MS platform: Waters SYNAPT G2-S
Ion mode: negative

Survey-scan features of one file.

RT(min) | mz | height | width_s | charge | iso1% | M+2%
12.73 | 161.935 | 5.9e2 | 5 | - | - | -
12.73 | 341.221 | 5.5e2 | 6 | - | - | -
12.73 | 143.924 | 4.8e2 | 33 | - | - | -
12.73 | 909.674 | 4.2e2 | 6 | - | - | -
12.73 | 251.052 | 3.9e2 | 14 | - | - | -
12.73 | 237.916 | 3.6e2 | 8 | - | - | -
12.73 | 368.240 | 3.6e2 | 5 | - | - | -
12.73 | 423.179 | 3.5e2 | 6 | - | - | -
12.73 | 159.892 | 3.4e2 | 4 | - | - | -
12.73 | 158.940 | 3.1e2 | 18 | - | - | -
12.73 | 468.166 | 2.6e2 | 5 | - | - | -
12.73 | 475.265 | 2.3e2 | 6 | - | - | -
12.73 | 379.076 | 1.8e2 | 21 | - | - | -
12.73 | 412.191 | 1.7e2 | 5 | - | - | -
12.73 | 805.625 | 1.7e2 | 7 | - | - | -
12.73 | 323.013 | 1.5e2 | 17 | - | - | -
12.73 | 221.084 | 1.4e2 | 31 | - | - | -
12.74 | 309.279 | 4.6e2 | 5 | - | - | -
12.74 | 295.158 | 4.0e2 | 31 | - | - | -
12.74 | 235.099 | 3.9e2 | 21 | - | - | -
12.74 | 873.699 | 3.7e2 | 7 | - | - | -
12.74 | 874.703 | 3.7e2 | 4 | - | - | -
12.74 | 242.176 | 2.9e2 | 34 | - | - | -
12.74 | 96.960 | 2.5e2 | 4 | - | - | -
12.74 | 239.913 | 2.4e2 | 9 | - | - | -
12.74 | 132.867 | 2.4e2 | 15 | - | - | -
12.74 | 282.029 | 2.2e2 | 29 | - | - | -
12.74 | 117.156 | 2.2e2 | 6 | - | - | -
12.74 | 188.101 | 2.0e2 | 22 | - | - | -
12.74 | 172.957 | 1.9e2 | 17 | - | - | -
12.74 | 315.182 | 1.7e2 | 8 | - | - | -
12.76 | 276.172 | 2.2e2 | 14 | - | - | -
12.76 | 300.990 | 1.6e2 | 20 | - | - | -
12.78 | 321.208 | 5.5e2 | 10 | - | - | -
12.78 | 280.167 | 3.2e2 | 16 | - | - | -
12.78 | 93.035 | 2.0e2 | 30 | - | - | -
12.78 | 148.052 | 1.8e2 | 13 | - | - | -
12.78 | 338.207 | 1.8e2 | 29 | - | - | -
12.78 | 304.202 | 1.6e2 | 21 | - | - | -
12.79 | 267.143 | 3.8e2 | 15 | - | - | -
